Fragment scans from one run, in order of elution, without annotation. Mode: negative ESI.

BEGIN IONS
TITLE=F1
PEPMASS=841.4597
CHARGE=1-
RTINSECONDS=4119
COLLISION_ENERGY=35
504.3126 80
619.3724 40
637.4261 28
659.5129 23
667.4459 54
694.4536 26
713.7567 21
726.6602 60
738.9581 85
772.6757 44
781.3965 45
798.5025 92
799.7549 88
809.1962 24
824.7096 17
825.5103 100
END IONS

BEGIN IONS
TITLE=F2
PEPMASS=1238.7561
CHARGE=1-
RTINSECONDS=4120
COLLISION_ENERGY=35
380.3208 3
424.3076 13
442.3138 7
795.4729 100
END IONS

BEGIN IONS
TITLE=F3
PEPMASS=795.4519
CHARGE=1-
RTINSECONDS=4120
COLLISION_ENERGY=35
425.4935 8
437.4157 32
455.5329 11
457.5179 44
467.5094 3
497.5047 3
499.5494 8
525.5366 26
527.4543 6
553.4131 7
589.6953 3
597.4466 4
615.4329 100
633.4020 8
751.7496 7
759.4752 10
END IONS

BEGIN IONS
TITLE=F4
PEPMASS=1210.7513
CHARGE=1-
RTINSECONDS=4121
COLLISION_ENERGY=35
468.9326 22
560.3934 39
572.4993 17
599.4728 39
1164.8533 25
1192.4559 100
END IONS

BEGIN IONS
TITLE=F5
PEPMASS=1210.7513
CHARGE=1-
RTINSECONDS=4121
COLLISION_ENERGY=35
674.5380 50
683.3124 23
795.4684 38
910.8708 27
1124.5914 100
1148.7295 58
1149.8806 33
1167.8341 67
1181.8076 34
1193.3805 79
END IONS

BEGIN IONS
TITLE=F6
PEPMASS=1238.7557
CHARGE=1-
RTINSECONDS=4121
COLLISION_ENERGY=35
380.2812 2
424.3413 14
442.1440 8
795.4911 100
END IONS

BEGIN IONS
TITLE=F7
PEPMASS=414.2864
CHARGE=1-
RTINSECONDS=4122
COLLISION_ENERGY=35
370.2950 100
END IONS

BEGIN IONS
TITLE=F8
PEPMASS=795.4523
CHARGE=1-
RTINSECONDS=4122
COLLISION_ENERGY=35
437.3684 28
438.0413 2
455.1766 7
457.4648 42
525.5640 23
553.3575 12
571.4548 3
615.5102 100
616.4465 3
633.5591 10
END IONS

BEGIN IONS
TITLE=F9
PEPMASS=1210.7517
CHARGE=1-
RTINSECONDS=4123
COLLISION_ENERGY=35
414.3694 44
723.3641 14
786.7350 5
795.3518 100
812.5857 7
830.4136 27
833.8107 9
1167.2412 9
1180.7083 5
1181.5305 13
END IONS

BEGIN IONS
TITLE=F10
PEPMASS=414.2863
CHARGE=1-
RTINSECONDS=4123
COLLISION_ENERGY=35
370.3146 100
END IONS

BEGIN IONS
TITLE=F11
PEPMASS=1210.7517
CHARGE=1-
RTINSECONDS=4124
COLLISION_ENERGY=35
411.0951 22
733.7780 65
755.1835 28
796.6893 22
903.8597 59
979.3831 24
1077.7830 43
1168.6926 100
END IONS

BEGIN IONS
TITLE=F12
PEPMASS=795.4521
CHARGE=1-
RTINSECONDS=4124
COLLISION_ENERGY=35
425.4323 10
437.4216 19
451.7235 3
457.5139 28
477.6786 2
497.4720 6
507.5302 4
525.4674 31
553.5996 13
571.3488 4
615.5535 100
616.4470 3
633.4047 9
733.4617 5
751.5554 3
END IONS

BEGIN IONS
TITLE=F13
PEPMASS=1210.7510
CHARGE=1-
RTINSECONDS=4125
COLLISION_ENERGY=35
556.4276 17
708.4767 69
884.4103 100
1017.6333 21
1147.7617 58
1193.2159 90
END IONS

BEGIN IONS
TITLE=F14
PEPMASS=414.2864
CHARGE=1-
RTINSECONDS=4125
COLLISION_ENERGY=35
370.3311 100
END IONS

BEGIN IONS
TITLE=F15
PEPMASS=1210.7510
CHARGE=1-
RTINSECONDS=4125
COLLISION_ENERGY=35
415.7274 13
651.8870 40
780.5141 33
863.3557 10
927.2438 39
1034.6453 11
1050.6575 60
1077.2627 20
1083.7350 59
1100.4263 40
1114.7192 18
1138.5598 14
1168.4041 39
1179.6638 36
1182.7235 21
1193.2893 33
1194.5176 100
END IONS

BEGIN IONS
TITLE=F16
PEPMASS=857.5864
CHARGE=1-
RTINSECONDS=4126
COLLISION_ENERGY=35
451.4382 12
478.5272 39
513.4616 35
537.2626 9
590.4487 26
597.5284 15
598.6847 40
633.4088 11
689.2154 30
726.5325 29
755.5336 60
769.6312 32
781.4293 31
795.6412 100
797.6216 25
811.0990 28
812.3134 32
813.6430 71
814.5636 30
827.3613 28
835.4783 67
837.2805 34
839.6696 87
END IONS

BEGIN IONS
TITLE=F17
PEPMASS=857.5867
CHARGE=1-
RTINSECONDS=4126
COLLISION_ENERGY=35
342.1870 36
529.3759 7
547.4063 16
677.7474 7
685.4875 14
691.6686 11
714.3887 20
726.6171 10
742.4590 22
754.1104 13
756.0206 17
769.6564 12
793.8724 100
797.1592 14
808.7075 15
812.0977 20
813.4702 90
819.3697 40
839.3381 56
END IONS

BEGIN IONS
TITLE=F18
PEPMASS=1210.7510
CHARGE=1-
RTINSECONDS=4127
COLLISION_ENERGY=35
563.4719 75
1019.5045 40
1026.1627 54
1077.6080 56
1168.8623 65
1182.9403 75
1193.9871 100
END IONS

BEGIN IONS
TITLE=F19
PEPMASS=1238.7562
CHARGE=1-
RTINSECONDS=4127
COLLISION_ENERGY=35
424.4385 12
425.3190 7
442.2701 8
443.2119 5
795.4791 48
796.4874 100
797.1090 2
1208.9841 3
END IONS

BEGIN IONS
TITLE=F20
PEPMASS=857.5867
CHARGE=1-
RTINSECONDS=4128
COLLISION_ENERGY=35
795.5517 100
814.5745 3
END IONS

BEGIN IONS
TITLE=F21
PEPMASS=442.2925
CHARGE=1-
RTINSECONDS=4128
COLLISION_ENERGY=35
277.3307 6
291.9460 3
299.2405 18
313.2584 6
362.4368 9
412.3527 10
424.2889 100
END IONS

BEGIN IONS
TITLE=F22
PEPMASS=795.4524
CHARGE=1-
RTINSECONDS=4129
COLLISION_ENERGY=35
337.1907 4
375.2574 3
425.4515 5
437.4794 19
439.3331 2
457.3755 28
479.4734 3
497.4481 5
525.5514 16
526.6052 8
553.5267 8
554.6722 6
571.4666 3
597.5164 4
615.4586 100
616.5254 43
633.4910 6
634.5386 2
733.3631 2
END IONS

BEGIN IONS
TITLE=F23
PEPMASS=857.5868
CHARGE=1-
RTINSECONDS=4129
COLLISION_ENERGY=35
336.9689 22
381.3329 70
559.5574 14
600.1583 12
601.1894 83
613.3358 10
622.0703 20
644.5750 18
669.7029 30
677.7335 46
725.4859 16
727.8719 42
737.6089 15
798.9805 33
810.5256 13
813.0193 74
813.6446 58
823.4969 35
827.5905 32
835.2328 43
836.2386 45
839.5195 61
840.6025 100
END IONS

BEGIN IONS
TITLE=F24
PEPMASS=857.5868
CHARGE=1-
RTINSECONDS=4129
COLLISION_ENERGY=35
636.4470 2
771.8189 2
779.1931 3
795.4993 100
813.5113 2
836.1696 7
840.3377 2
END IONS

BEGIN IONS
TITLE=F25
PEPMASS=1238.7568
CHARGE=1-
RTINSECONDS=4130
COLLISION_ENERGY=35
424.2805 6
425.4547 16
763.5974 3
795.5244 61
796.6147 100
797.4274 2
970.5953 3
1024.4044 3
1124.3174 3
1157.9167 5
1168.9680 5
1178.6355 3
END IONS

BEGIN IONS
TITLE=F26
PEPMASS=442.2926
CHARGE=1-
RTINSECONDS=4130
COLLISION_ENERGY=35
424.3199 100
END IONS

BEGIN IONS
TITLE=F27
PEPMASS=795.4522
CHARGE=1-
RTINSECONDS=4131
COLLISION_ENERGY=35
319.0560 2
375.3148 2
437.4495 19
438.2610 13
457.4107 54
458.3945 14
497.7828 2
525.6027 31
526.5728 12
527.6847 4
553.5020 10
554.4346 2
571.5457 5
597.4160 4
615.4749 100
616.5090 40
633.5778 8
634.3591 9
733.5385 4
751.6829 10
777.9427 3
END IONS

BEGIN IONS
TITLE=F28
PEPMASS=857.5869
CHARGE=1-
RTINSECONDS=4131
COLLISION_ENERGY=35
414.3700 2
642.2623 3
667.3824 2
734.7381 2
795.4815 100
796.1106 2
798.4644 4
814.5397 3
840.6760 4
END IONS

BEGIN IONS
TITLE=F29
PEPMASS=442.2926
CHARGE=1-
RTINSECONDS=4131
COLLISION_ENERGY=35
150.0772 4
186.7918 5
277.2169 17
299.2515 8
362.3493 10
380.3595 4
411.1461 4
412.0637 5
424.3080 100
END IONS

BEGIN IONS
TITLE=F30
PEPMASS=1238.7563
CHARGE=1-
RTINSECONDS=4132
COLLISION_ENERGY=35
424.3549 31
425.5079 13
442.0409 7
795.4539 66
796.6389 100
END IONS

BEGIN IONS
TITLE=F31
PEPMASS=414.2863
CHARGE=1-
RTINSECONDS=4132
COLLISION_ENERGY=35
370.3691 100
371.3157 21
END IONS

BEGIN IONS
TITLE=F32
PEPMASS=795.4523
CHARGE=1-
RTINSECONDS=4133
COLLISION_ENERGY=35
257.0612 3
337.2247 3
437.5059 21
457.4488 44
458.5294 15
466.8215 3
468.3463 3
499.4010 2
525.5279 19
526.5692 8
553.5032 8
554.2617 3
597.5019 4
615.4219 100
616.4378 27
633.4950 17
634.4726 5
733.4863 4
751.5234 3
752.5147 5
END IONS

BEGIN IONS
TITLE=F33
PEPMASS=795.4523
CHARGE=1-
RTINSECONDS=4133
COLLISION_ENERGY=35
410.4357 5
426.5074 2
437.3768 7
438.3440 27
439.4371 2
457.3925 17
458.4272 20
472.5355 3
479.3616 2
480.3832 2
497.4570 2
498.4839 4
500.3662 3
525.3949 6
526.4646 28
527.3372 2
528.5755 4
554.1921 9
572.5422 3
598.5051 5
615.5816 25
616.4724 100
617.4687 23
633.5865 6
634.5115 8
635.6593 2
752.5519 6
753.4735 4
END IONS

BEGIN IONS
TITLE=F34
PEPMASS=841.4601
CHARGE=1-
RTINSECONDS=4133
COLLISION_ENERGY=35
427.4060 31
531.3171 30
628.4355 27
701.3781 25
723.6696 46
796.5370 100
798.5189 18
804.6968 17
810.1331 29
810.8489 26
822.5005 73
END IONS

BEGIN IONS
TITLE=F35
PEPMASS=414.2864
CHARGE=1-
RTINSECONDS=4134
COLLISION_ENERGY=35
370.3743 100
371.3188 18
END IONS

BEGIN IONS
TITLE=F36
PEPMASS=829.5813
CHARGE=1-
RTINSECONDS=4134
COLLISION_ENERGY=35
454.7596 21
468.4560 49
520.4524 17
602.5045 32
604.6957 12
629.8397 15
700.7971 11
713.6964 23
725.4306 21
784.6029 100
785.4016 39
799.6633 68
END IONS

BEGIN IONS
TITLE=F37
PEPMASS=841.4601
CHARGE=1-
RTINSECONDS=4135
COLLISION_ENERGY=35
375.1348 13
531.5000 8
580.4391 30
628.3760 12
681.3384 18
691.6417 32
693.6926 21
796.5633 100
798.7765 31
806.6760 7
823.3457 10
END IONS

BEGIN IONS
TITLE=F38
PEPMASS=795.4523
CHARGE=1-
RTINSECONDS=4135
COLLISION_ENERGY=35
225.2421 3
319.0646 2
408.1490 3
425.7207 4
426.5121 11
437.3751 13
439.4670 2
440.8981 3
456.7169 4
457.4312 18
458.4869 24
459.3434 6
469.4730 3
498.4218 3
526.5135 25
527.3982 15
554.5320 3
555.7051 4
570.7033 2
572.4901 2
597.3006 3
598.4700 5
615.4940 32
616.5045 100
617.5270 34
633.5464 5
634.5280 5
635.8276 3
734.7021 2
778.5635 5
END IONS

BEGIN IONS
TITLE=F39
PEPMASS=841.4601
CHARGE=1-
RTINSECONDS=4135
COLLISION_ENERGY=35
370.4178 14
378.3461 11
415.1605 14
452.4354 14
595.3610 16
629.6705 28
638.4290 14
694.4764 12
712.3559 20
724.3129 14
753.1420 37
779.5695 18
797.4626 100
798.6547 50
805.6781 19
809.3658 19
823.6335 91
END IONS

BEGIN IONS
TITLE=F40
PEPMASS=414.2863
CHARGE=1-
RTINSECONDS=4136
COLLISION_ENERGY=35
370.3981 100
371.3047 18
END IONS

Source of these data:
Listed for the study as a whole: food metagenome, blank sample
Instrument: LTQ-FT (Thermo Fisher Scientific)
Run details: organism: food metagenome; food: Natto
Project: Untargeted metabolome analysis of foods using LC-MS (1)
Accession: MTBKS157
